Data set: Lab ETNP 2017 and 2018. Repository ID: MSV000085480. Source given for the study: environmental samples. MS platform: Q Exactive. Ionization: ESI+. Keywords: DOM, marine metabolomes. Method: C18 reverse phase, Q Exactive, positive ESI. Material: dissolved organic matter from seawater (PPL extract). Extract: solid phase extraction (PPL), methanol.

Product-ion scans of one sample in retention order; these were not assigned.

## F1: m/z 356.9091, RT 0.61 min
# strong, over 25%
90.9766	220.9346	288.9221
# weak, up to 25%
80.9480

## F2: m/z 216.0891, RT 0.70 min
# strong, over 25%
151.9405	216.0889
# weak, up to 25%
101.9499	119.9603	133.9301	137.9705	155.9820	160.9869	169.9508	174.9555

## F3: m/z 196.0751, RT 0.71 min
# strong, over 25%
113.9637	131.9743	152.0682	196.0752
# weak, up to 25%
190.9526

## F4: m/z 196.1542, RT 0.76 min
# strong, over 25%
113.9637	131.9742	152.0682
# weak, up to 25%
90.9477	116.9665	144.9974	172.9429	172.9917	178.1229	190.9532

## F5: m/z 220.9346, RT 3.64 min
# strong, over 25%
90.9767
# weak, up to 25%
95.0605

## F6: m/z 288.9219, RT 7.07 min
# strong, over 25%
90.9766	220.9345
# weak, up to 25%
201.1249	271.1308

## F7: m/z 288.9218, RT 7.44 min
# strong, over 25%
90.9767	220.9347
# weak, up to 25%
226.1803

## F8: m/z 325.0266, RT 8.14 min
# strong, over 25%
297.0316	315.0422
# weak, up to 25%
148.9938	167.0049	279.0194	299.0104	317.0216	320.0482	325.0268

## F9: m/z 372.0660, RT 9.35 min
# strong, over 25%
98.9842	174.9921
# weak, up to 25%
251.0009	331.1890

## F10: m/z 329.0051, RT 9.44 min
# strong, over 25%
98.9842	165.0659	247.1442
# weak, up to 25%
122.0600	148.0392	174.9923	176.9891

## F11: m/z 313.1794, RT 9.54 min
# strong, over 25%
313.1774
# weak, up to 25%
121.1012	123.0803	169.1009	171.1165	213.1277	229.1217	253.1584	267.1743	295.1694

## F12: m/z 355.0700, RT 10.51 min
# strong, over 25%
91.0574	285.0099	355.0702
# weak, up to 25%
114.0733	268.9786	303.0203

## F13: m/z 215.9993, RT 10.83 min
# strong, over 25%
87.9771	173.9887
# weak, up to 25%
151.9391	175.0974

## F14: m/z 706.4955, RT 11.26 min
# strong, over 25%
383.1408	439.2033	495.2661	551.3286	607.3914	663.4541
# weak, up to 25%
91.0575	327.0783

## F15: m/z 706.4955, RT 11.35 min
# strong, over 25%
383.1415	439.2032	495.2664	551.3283	607.3904	663.4509
# weak, up to 25%
327.0788

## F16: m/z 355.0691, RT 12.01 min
# strong, over 25%
91.0574	285.0098	355.0700
# weak, up to 25%
82.9450	90.9765	93.0364	95.0160	114.0734	268.9782	303.0194

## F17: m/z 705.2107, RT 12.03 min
# strong, over 25%
91.0573	223.0636	299.0601	300.0613	301.0594	356.0705	357.0680	358.0682	360.0286	361.0263

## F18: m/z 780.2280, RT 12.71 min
# strong, over 25%
91.0574	167.0554	285.0086	287.0069	299.0603	300.0620	301.0588	357.0681	361.0271
# weak, up to 25%
355.0699

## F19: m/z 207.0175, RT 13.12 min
# strong, over 25%
115.9641	133.9746
# weak, up to 25%
116.9719	156.9907	165.9910	184.0015

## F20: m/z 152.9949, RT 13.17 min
# strong, over 25%
89.0020	98.0073	100.0144	111.9683	112.0179	117.9595	129.9790
# weak, up to 25%
88.0043	88.9524	135.9701
